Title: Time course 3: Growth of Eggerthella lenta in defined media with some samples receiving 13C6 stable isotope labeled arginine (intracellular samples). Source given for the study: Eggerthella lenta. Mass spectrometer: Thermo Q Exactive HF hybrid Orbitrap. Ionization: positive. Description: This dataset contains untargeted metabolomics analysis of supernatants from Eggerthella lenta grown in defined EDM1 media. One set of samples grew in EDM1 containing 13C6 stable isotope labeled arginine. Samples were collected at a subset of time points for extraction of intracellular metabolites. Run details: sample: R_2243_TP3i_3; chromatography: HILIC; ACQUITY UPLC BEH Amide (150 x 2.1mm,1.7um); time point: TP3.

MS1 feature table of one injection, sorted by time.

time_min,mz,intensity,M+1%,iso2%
8.26,92.0370,2.0e5,-,-
8.26,219.9910,1.3e5,-,-
8.26,148.0428,6.7e4,-,-
8.26,305.0703,6.2e4,-,-
8.26,209.0923,4.7e4,-,-
8.27,161.0923,3.4e5,-,-
8.27,198.1769,2.5e5,-,-
8.27,241.9723,1.2e5,-,-
8.27,371.3164,4.7e4,-,-
8.28,77.0389,6.6e5,9,-
8.28,87.0918,6.1e5,-,-
8.28,74.0602,5.5e5,-,-
8.28,90.0551,4.7e5,-,-
8.28,106.0499,4.2e4,-,-
8.28,182.1906,4.2e4,-,-
8.29,216.0810,1.3e5,-,-
8.29,197.1676,1.1e5,-,-
8.29,161.1286,5.3e4,-,-
8.29,140.1435,5.1e4,-,-
8.29,195.1231,5.1e4,-,-
8.29,159.0267,4.9e4,-,-
8.31,76.0394,2.6e5,-,-
8.32,217.1295,3.5e5,-,-
8.32,196.1658,3.2e5,-,-
8.32,245.1616,9.9e4,-,-
8.32,197.9468,6.9e4,-,-
8.32,214.0569,6.0e4,-,-
8.32,120.0034,5.9e4,-,-
8.33,77.0389,6.8e5,-,-
8.33,90.0551,4.1e5,-,-
8.33,70.0653,2.7e5,-,-
8.33,88.0758,2.0e5,-,-
8.33,75.0999,1.9e5,-,-
8.33,214.1156,1.2e5,-,-
8.33,157.0974,1.2e5,-,-
8.33,233.1217,5.8e4,-,-
8.33,140.9619,4.5e4,-,-
8.34,142.0977,4.5e4,-,-
8.36,247.1289,1.1e5,-,-
8.36,214.9765,9.2e4,-,-
8.36,213.2083,8.6e4,-,-
8.36,214.0706,4.1e5,-,-
8.36,214.0332,3.4e5,-,-
8.36,223.9882,9.0e4,-,-
8.36,196.1520,6.5e4,-,-
8.36,214.1380,5.7e4,-,-
8.36,198.1949,5.4e4,-,-
8.36,199.9754,4.7e4,-,-
8.36,118.0688,4.6e4,-,-
8.37,158.1178,5.9e5,-,-
8.37,198.1815,1.5e5,-,-
8.37,231.1110,1.3e5,-,-
8.37,196.1185,6.5e4,-,-
8.37,88.1121,5.8e4,-,-
8.37,157.0838,5.1e4,-,-
8.37,195.1235,4.7e4,-,-
8.37,247.1408,4.0e4,-,-
8.38,90.0551,4.1e5,-,-
8.38,60.0446,3.5e5,-,-
8.38,95.0493,2.6e5,9,-
8.38,100.1122,1.6e5,-,-
8.38,107.9669,5.4e4,-,-
8.40,196.1804,1.7e5,-,-
8.40,198.1963,7.0e4,-,-
8.40,132.1045,6.8e4,-,-
8.40,119.0856,5.7e4,-,-
8.40,220.1704,5.0e4,-,-
8.40,196.1874,5.0e4,-,-
8.40,128.1072,4.7e4,-,-
8.42,319.1139,4.8e5,-,-
8.42,341.0960,1.9e5,-,-
8.42,327.0318,9.9e4,-,-
8.43,115.0868,6.2e5,-,-
8.43,132.1076,4.0e4,-,-
8.45,119.0856,6.0e4,-,-
8.46,214.1089,3.6e5,-,-
8.48,87.0918,5.5e5,-,-
8.48,197.1682,9.4e4,-,-
8.48,214.0502,8.9e4,-,-
8.48,196.1531,7.2e4,-,-
8.48,214.1326,5.8e4,-,-
8.48,90.9767,5.4e4,-,-
8.48,138.9956,5.0e4,-,-
8.48,139.9634,4.4e4,-,-
8.49,88.0758,2.0e5,-,-
8.49,214.0445,5.3e4,-,-
8.49,200.0743,5.1e4,-,-
8.49,209.9460,4.1e4,-,-
8.49,304.8941,4.0e4,-,-
8.50,214.0606,1.2e5,-,-
8.50,196.1561,9.5e4,-,-
8.50,188.0352,8.0e4,-,-
8.50,130.1592,7.5e4,-,-
8.50,200.1917,7.5e4,-,-
8.50,78.0423,6.8e4,-,-
8.50,196.1205,6.7e4,-,-
8.50,192.1020,6.4e4,-,-
8.51,214.1123,2.5e5,-,-
8.51,214.0638,1.5e5,-,-
8.51,150.1127,4.9e4,-,-
8.51,127.0980,4.8e4,-,-
8.52,214.1460,3.3e5,-,-
8.52,242.0229,1.4e5,-,-
8.52,268.9834,1.0e5,-,-
8.52,219.1221,9.7e4,-,-
8.52,161.0924,4.4e4,-,-
8.53,148.0740,1.3e5,-,-
8.53,347.0650,1.2e5,-,-
8.53,119.0856,7.0e4,-,-
8.54,191.0408,2.9e5,-,-
8.54,196.1616,2.6e5,-,-
8.54,124.0872,1.5e5,-,-
8.54,337.1098,7.3e4,-,-
8.54,343.2124,3.9e4,-,-
8.55,60.0446,5.2e5,-,-
8.56,200.0743,4.5e4,-,-
8.56,215.0348,4.1e4,-,-
8.57,263.1241,2.3e5,-,-
8.57,185.0328,1.9e5,-,-
8.57,151.0480,1.2e5,-,-
8.57,251.1755,1.2e5,-,-
8.57,152.0320,1.1e5,-,-
8.57,159.1212,6.0e4,-,-
8.57,130.0445,5.8e4,-,-
8.57,250.1779,4.6e4,-,-
8.57,140.9974,3.9e4,-,-
8.58,286.9940,2.3e5,-,-
8.58,101.0711,2.2e5,-,-
8.58,190.1185,1.2e5,-,-
8.58,175.1193,1.0e5,-,-
8.58,391.0289,9.2e4,-,-
8.58,235.0021,6.6e4,-,-
8.58,139.0504,6.6e4,-,-
8.58,119.0856,5.8e4,-,-
8.58,147.0677,5.6e4,-,-
8.58,213.9748,5.2e4,-,-
8.59,92.0370,2.1e5,-,-
8.59,264.0048,1.6e5,-,-
8.59,346.0099,1.6e5,-,-
8.59,83.0605,1.6e5,-,-
8.59,369.0469,1.6e5,-,-
8.59,121.0875,1.4e5,-,-
8.59,138.0916,9.4e4,-,-
8.59,107.0471,9.3e4,-,-
8.59,319.1326,8.9e4,-,-
8.59,451.0529,7.1e4,-,-
8.59,70.0289,5.6e4,-,-
8.59,279.9283,5.0e4,-,-
8.59,473.0348,4.8e4,-,-
8.59,200.1642,4.4e4,-,-
8.61,181.1393,4.6e5,-,-
8.61,265.0124,4.1e5,-,-
8.61,182.1235,3.1e5,-,-
8.61,138.1142,2.1e5,-,-
8.61,122.0814,1.8e5,-,-
8.61,156.0771,1.2e5,-,-
8.61,181.1202,8.4e4,-,-
8.61,267.0125,6.4e4,-,-
8.61,182.0929,5.2e4,-,-
8.61,384.0360,4.8e4,-,-
8.61,223.0756,4.8e4,-,-
8.61,633.0519,4.2e4,-,-
8.61,374.0512,4.0e4,-,-
8.61,556.0955,3.9e4,-,-
8.61,215.1047,9.7e4,-,-
8.61,165.0967,9.5e4,-,-
8.61,392.0371,8.1e4,-,-
8.62,87.0918,5.0e5,-,-
8.62,205.9749,1.7e5,-,-
8.62,214.1229,8.7e4,-,-
8.62,414.0190,6.2e4,-,-
8.62,196.1873,5.5e4,-,-
8.62,257.9468,5.3e4,-,-
8.62,529.0174,4.6e4,-,-
8.62,288.9944,4.4e4,-,-
8.62,162.0763,4.0e4,-,-
8.63,196.1806,1.7e5,-,-
8.63,200.9964,6.4e4,-,-
8.63,364.9373,3.9e4,-,-
8.65,150.0141,2.3e5,-,-
8.65,214.1158,1.2e5,-,-
8.65,135.0806,8.0e4,-,-
8.65,213.2075,7.8e4,-,-
8.65,233.1221,6.7e4,-,-
8.65,60.0559,6.0e4,-,-
8.66,197.1682,8.4e4,-,-
8.66,199.0828,4.1e4,-,-
8.67,90.0551,5.2e5,-,-
8.67,227.9570,1.0e5,-,-
8.67,231.1032,7.0e4,-,-
8.67,198.1743,6.3e4,-,-
8.67,157.0838,5.0e4,-,-
8.67,162.9074,4.3e4,-,-
8.67,207.9759,4.3e4,-,-
8.67,214.2040,4.1e4,-,-
8.68,198.1770,2.4e5,-,-
8.68,494.8127,8.5e4,-,-
8.68,255.1712,8.0e4,-,-
8.68,139.9882,6.3e4,-,-
8.69,214.0339,3.2e5,-,-
8.69,214.0672,2.5e5,-,-
8.69,214.1437,1.6e5,-,-
8.69,263.1358,5.8e4,-,-
8.69,307.0227,5.6e4,-,-
8.69,214.1296,5.0e4,-,-
8.69,158.0196,4.2e4,-,-
8.70,231.1459,4.9e4,-,-
8.70,200.0746,4.4e4,-,-
8.70,190.1232,4.2e4,-,-
8.71,102.0551,6.4e5,-,-
8.71,192.0243,2.3e5,-,-
8.71,349.0335,2.2e5,-,-
8.71,371.0155,1.6e5,-,-
8.71,152.0476,7.3e4,-,-
8.71,172.1336,5.2e4,-,-
8.72,182.1235,5.3e5,-,-
8.72,165.0968,1.9e5,-,-
8.72,113.0709,1.1e5,-,-
8.72,243.0063,1.1e5,-,-
8.72,204.1051,8.8e4,-,-
8.72,181.1200,7.8e4,-,-
8.72,198.1963,6.1e4,-,-
8.72,116.1071,5.2e4,-,-
8.73,214.9722,1.5e5,-,-
8.73,213.2130,1.5e5,-,-
8.73,172.1529,7.2e4,-,-
8.73,214.2102,5.6e4,-,-
8.74,253.1549,1.2e5,-,-
8.74,115.1232,4.7e4,-,-
8.75,142.0040,2.1e5,-,-
8.75,170.0275,6.8e4,-,-
8.75,118.0890,4.2e4,-,-
8.75,313.1439,7.0e4,-,-
8.75,158.5127,6.5e4,-,-
8.77,214.1055,5.2e5,-,-
8.77,141.0660,4.2e5,-,-
8.77,214.1492,3.0e5,-,-
8.77,175.4489,1.8e5,-,-
8.77,176.7613,1.8e5,-,-
8.77,87.7983,1.5e5,-,-
8.77,176.7652,1.4e5,-,-
8.77,142.0500,1.2e5,-,-
8.77,214.1190,1.1e5,-,-
8.77,148.0984,1.1e5,-,-
8.77,131.1057,1.0e5,-,-
8.77,77.0374,8.6e4,-,-
8.77,217.0981,8.6e4,-,-
8.77,159.6423,8.4e4,-,-
8.77,74.0240,7.8e4,-,-
8.77,232.1141,7.7e4,-,-
8.77,95.0605,5.0e4,-,-
8.78,86.0602,2.9e5,-,-
8.78,131.0818,1.0e5,-,-
8.78,87.8000,9.9e4,-,-
8.78,73.0761,7.3e4,-,-
8.78,102.0792,5.2e4,-,-
8.78,97.0762,1.7e5,-,-
8.78,98.0602,1.3e5,-,-
8.78,170.0966,9.2e4,-,-
8.78,83.9818,4.2e4,-,-
8.79,176.0588,5.2e5,-,-
8.79,214.0300,3.0e5,-,-
8.79,96.0445,1.0e5,-,-
8.79,200.0745,5.4e4,-,-
8.81,192.1383,1.9e5,-,-
8.81,580.2143,1.7e5,-,-
8.81,579.2065,9.0e4,-,-
8.81,582.2153,8.3e4,-,-
8.81,145.0974,7.9e4,-,-
8.81,132.1045,7.3e4,-,-
8.81,78.0423,5.2e4,-,-
8.81,584.3577,5.0e4,-,-
8.81,60.0558,4.8e4,-,-
8.81,167.1548,4.7e4,-,-
8.81,405.1185,2.7e5,14,-
8.81,602.1966,1.1e5,-,-
8.81,119.0857,7.2e4,-,-
8.81,156.0772,4.9e4,-,-
8.81,601.1892,4.8e4,-,-
8.82,74.0976,5.3e4,-,-
8.82,518.2200,4.6e4,-,-
8.83,131.1294,2.8e5,-,-
8.83,395.1631,1.2e5,-,-
8.83,199.0825,1.0e5,-,-
8.83,404.1107,8.3e4,-,-
8.83,372.1708,5.9e4,-,-
8.83,138.1142,5.8e4,-,-
8.83,128.1072,5.1e4,-,-
8.84,271.0494,1.6e5,-,-
8.84,196.1784,1.6e5,-,-
8.84,203.1398,1.0e5,-,-
8.84,427.1003,8.4e4,-,-
8.84,275.0204,7.7e4,-,-
8.84,233.1222,5.6e4,-,-
8.84,407.1192,4.7e4,-,-
8.85,214.1092,3.7e5,-,-
8.85,214.0672,2.1e5,-,-
8.85,215.1048,1.0e5,-,-
8.85,230.0226,6.8e4,-,-
8.85,195.1233,6.7e4,-,-
8.87,70.0653,4.6e5,-,-
8.87,60.0447,4.0e5,-,-
8.87,106.0500,1.7e5,-,-
8.87,61.0399,1.4e5,-,-
8.87,122.0813,1.1e5,-,-
8.87,112.0758,4.5e4,-,-
8.87,151.0967,4.2e4,-,-
8.87,142.0978,4.1e4,-,-
8.87,297.0023,4.0e4,-,-
8.88,198.1770,2.3e5,-,-
8.88,540.2021,2.1e5,30,-
8.88,220.0668,2.0e5,-,-
8.88,360.1504,2.0e5,17,-
8.88,343.1242,2.0e5,-,-
8.88,325.1137,9.6e4,-,-
8.88,381.0801,8.3e4,-,-
8.88,196.2200,6.9e4,-,-
8.88,196.1870,6.1e4,-,-
8.88,250.1778,4.1e4,-,-
8.89,214.1121,2.9e5,-,-
8.89,88.0758,2.0e5,-,-
8.89,138.0917,1.1e5,-,-
8.89,231.1304,7.3e4,-,-
8.89,233.1221,5.7e4,-,-
8.89,196.1514,5.5e4,-,-
8.89,103.9557,5.1e4,-,-
8.89,163.0604,4.7e4,-,-
8.89,327.9997,4.0e4,-,-
8.90,196.1808,2.1e5,-,-
8.90,298.0102,8.3e4,-,-
8.90,198.1962,7.2e4,-,-
8.90,132.1078,4.4e4,-,-
8.90,180.9898,4.4e4,-,-
8.90,218.1534,4.2e4,-,-
8.90,157.0974,4.0e4,-,-
8.91,90.0551,5.2e5,-,-
8.91,203.1503,2.3e5,-,-
8.91,100.1122,1.5e5,-,-
8.92,196.1593,2.2e5,-,-
8.92,158.0240,1.1e5,-,-
8.92,158.0195,5.5e4,-,-
8.92,190.1231,4.5e4,-,-
8.92,349.9823,4.0e4,-,-
8.93,214.2046,5.2e4,-,-
8.94,60.0447,3.8e5,-,-
8.94,70.0653,3.5e5,-,-
8.94,95.0493,3.0e5,-,-
8.94,198.1770,2.4e5,-,-
8.94,214.0546,9.6e4,-,-
8.94,197.1681,8.3e4,-,-
8.94,139.0504,4.6e4,-,-
8.94,215.0776,4.0e4,-,-
8.95,196.1599,2.2e5,-,-
8.95,214.1226,1.1e5,-,-
8.95,196.1561,8.7e4,-,-
8.98,103.1231,3.5e5,-,-
8.99,90.0551,3.8e5,-,-
9.00,60.0447,4.0e5,-,-
9.00,214.0362,1.6e5,-,-
9.00,158.0239,1.2e5,-,-
9.00,214.9778,8.2e4,-,-
9.01,197.1683,8.5e4,-,-
9.01,196.1528,6.6e4,-,-
9.01,159.0266,4.6e4,-,-
9.02,90.0551,4.7e5,-,-
9.02,95.0493,2.6e5,-,-
9.02,88.0758,2.0e5,-,-
9.03,214.0297,2.4e5,-,-
9.03,86.0602,1.2e5,-,-
9.03,74.0981,4.5e4,-,-
9.03,60.0639,4.5e4,-,-
9.03,128.0820,4.4e4,-,-
9.04,325.0437,1.4e5,-,-
9.04,209.0923,5.0e4,-,-
9.05,198.1769,2.6e5,-,-
9.05,196.1524,5.3e4,-,-
9.06,216.1459,3.7e5,-,-
9.06,210.0594,1.2e5,-,-
9.06,494.8129,9.1e4,-,-
9.06,108.5765,8.8e4,-,-
9.06,347.0263,5.3e4,-,-
9.06,159.0266,4.3e4,-,-
9.06,198.1345,3.9e4,-,-
9.06,303.8844,3.9e4,-,-
9.07,64.0160,7.1e4,-,-
9.07,140.9619,4.7e4,-,-
9.07,218.0845,4.0e4,-,-
9.08,183.9890,4.0e4,-,-
9.09,95.0493,3.0e5,-,-
9.09,136.0218,5.6e4,-,-
9.09,158.0193,5.1e4,-,-
9.09,139.9635,4.8e4,-,-
9.09,304.8942,4.1e4,-,-
9.09,199.9755,3.9e4,-,-
9.10,77.0389,6.7e5,9,-
9.10,214.0356,2.4e5,-,-
9.10,90.9767,4.7e4,-,-
9.12,214.0539,8.2e4,-,-
9.13,70.0653,2.3e5,-,-
9.13,214.1224,1.1e5,-,-
